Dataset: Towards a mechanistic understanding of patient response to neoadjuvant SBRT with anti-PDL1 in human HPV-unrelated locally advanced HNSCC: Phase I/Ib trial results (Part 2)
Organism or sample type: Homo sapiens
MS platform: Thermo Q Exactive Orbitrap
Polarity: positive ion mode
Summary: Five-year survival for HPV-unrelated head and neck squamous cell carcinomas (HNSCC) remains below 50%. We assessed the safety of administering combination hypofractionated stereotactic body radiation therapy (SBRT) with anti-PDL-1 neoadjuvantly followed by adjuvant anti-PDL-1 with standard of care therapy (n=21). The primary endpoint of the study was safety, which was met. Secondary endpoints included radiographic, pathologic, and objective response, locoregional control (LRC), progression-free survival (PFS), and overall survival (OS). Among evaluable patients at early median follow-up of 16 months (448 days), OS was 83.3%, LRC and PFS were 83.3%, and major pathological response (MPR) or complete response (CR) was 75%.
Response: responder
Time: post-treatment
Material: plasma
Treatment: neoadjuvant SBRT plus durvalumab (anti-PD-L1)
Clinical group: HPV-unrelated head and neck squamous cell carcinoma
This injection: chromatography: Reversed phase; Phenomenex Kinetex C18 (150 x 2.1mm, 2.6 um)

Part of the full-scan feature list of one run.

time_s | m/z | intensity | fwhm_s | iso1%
35 | 216.018 | 2.4e5 | 2 | -
35 | 483.904 | 2.4e5 | 2 | -
35 | 375.873 | 2.3e5 | 2 | -
35 | 279.924 | 2.3e5 | 3 | -
35 | 298.966 | 2.2e5 | 3 | -
35 | 404.872 | 2.2e5 | 2 | -
35 | 112.520 | 2.2e5 | 18 | -
35 | 124.544 | 2.0e5 | 4 | -
35 | 387.934 | 1.9e5 | 2 | -
35 | 184.030 | 1.8e5 | 3 | -
35 | 251.929 | 1.7e5 | 2 | -
35 | 489.853 | 1.7e5 | 2 | -
35 | 302.936 | 1.5e5 | 4 | -
35 | 459.856 | 1.5e5 | 2 | -
35 | 125.044 | 1.5e5 | 2 | -
35 | 403.874 | 1.4e5 | 2 | -
35 | 284.925 | 1.4e5 | 2 | -
35 | 72.028 | 1.3e5 | 2 | -
35 | 277.947 | 1.3e5 | 2 | -
35 | 386.905 | 1.3e5 | 2 | -
35 | 387.897 | 1.3e5 | 2 | -
35 | 198.010 | 1.2e5 | 2 | -
35 | 174.991 | 1.2e5 | 2 | -
35 | 120.032 | 1.2e5 | 2 | -
35 | 291.927 | 1.1e5 | 2 | -
35 | 250.901 | 1.0e5 | 2 | -
35 | 170.041 | 1.0e5 | 2 | -
35 | 84.038 | 3.3e5 | 3 | -
35 | 218.948 | 2.1e5 | 3 | -
35 | 171.043 | 1.7e5 | 3 | -
35 | 302.003 | 1.7e5 | 2 | -
35 | 275.912 | 1.5e5 | 3 | -
35 | 231.935 | 1.2e5 | 2 | -
35 | 148.027 | 1.1e5 | 2 | -
35 | 266.937 | 1.1e5 | 2 | -
35 | 133.968 | 1.1e5 | 2 | -
35 | 231.971 | 1.1e5 | 2 | -
35 | 71.530 | 1.0e5 | 3 | -
35 | 251.898 | 1.0e5 | 2 | -
35 | 197.041 | 9.5e4 | 3 | -
35 | 256.929 | 9.4e4 | 2 | -
35 | 186.027 | 8.9e4 | 2 | -
35 | 299.963 | 4.4e5 | 3 | -
35 | 147.516 | 3.3e5 | 3 | -
35 | 143.004 | 2.9e5 | 2 | -
35 | 225.986 | 2.5e5 | 2 | -
35 | 258.937 | 2.2e5 | 2 | -
35 | 254.987 | 1.9e5 | 2 | -
35 | 572.836 | 1.7e5 | 2 | -
35 | 117.990 | 1.4e5 | 2 | -
35 | 325.019 | 1.2e5 | 2 | -
35 | 195.062 | 1.2e5 | 2 | -
35 | 256.983 | 1.1e5 | 2 | -
35 | 316.938 | 9.0e4 | 2 | -
35 | 105.021 | 8.6e4 | 2 | -
35 | 397.973 | 7.0e4 | 2 | -
36 | 165.051 | 5.0e5 | 3 | -
36 | 259.974 | 4.8e5 | 3 | -
36 | 245.915 | 4.7e5 | 3 | -
36 | 258.978 | 4.5e5 | 3 | -
36 | 182.033 | 3.9e5 | 2 | -
36 | 74.033 | 3.8e5 | 2 | -
36 | 143.048 | 3.8e5 | 3 | -
36 | 156.984 | 3.5e5 | 3 | -
36 | 109.042 | 3.4e5 | 4 | -
36 | 105.003 | 2.8e5 | 3 | -
36 | 101.053 | 2.7e5 | 3 | -
36 | 170.066 | 2.6e5 | 3 | -
36 | 371.921 | 2.5e5 | 2 | -
36 | 229.937 | 2.4e5 | 2 | -
36 | 218.984 | 2.3e5 | 3 | -
36 | 224.989 | 2.3e5 | 2 | -
36 | 260.924 | 2.2e5 | 3 | -
36 | 142.035 | 2.2e5 | 3 | -
36 | 186.019 | 2.1e5 | 3 | -
36 | 159.017 | 2.1e5 | 3 | -
36 | 184.003 | 1.9e5 | 3 | -
36 | 288.938 | 1.9e5 | 2 | -
36 | 305.912 | 1.8e5 | 2 | -
36 | 439.932 | 1.7e5 | 2 | -
36 | 138.511 | 1.6e5 | 2 | -
36 | 244.946 | 1.6e5 | 2 | -
36 | 104.532 | 1.6e5 | 4 | -
36 | 243.959 | 1.6e5 | 2 | -
36 | 235.952 | 1.4e5 | 2 | -
36 | 249.945 | 1.4e5 | 2 | -
36 | 158.981 | 1.4e5 | 2 | -
36 | 330.930 | 1.3e5 | 2 | -
36 | 414.883 | 1.3e5 | 2 | -
36 | 144.992 | 1.2e5 | 3 | -
36 | 218.910 | 1.2e5 | 2 | -
36 | 222.899 | 1.1e5 | 2 | -
36 | 161.014 | 1.1e5 | 2 | -
36 | 373.917 | 9.7e4 | 1 | -
36 | 388.895 | 9.6e4 | 2 | -
36 | 260.935 | 8.9e4 | 2 | -
36 | 344.875 | 4.7e5 | 3 | -
36 | 474.833 | 3.8e5 | 3 | -
36 | 111.549 | 2.4e5 | 4 | -
36 | 299.971 | 2.3e5 | 2 | -
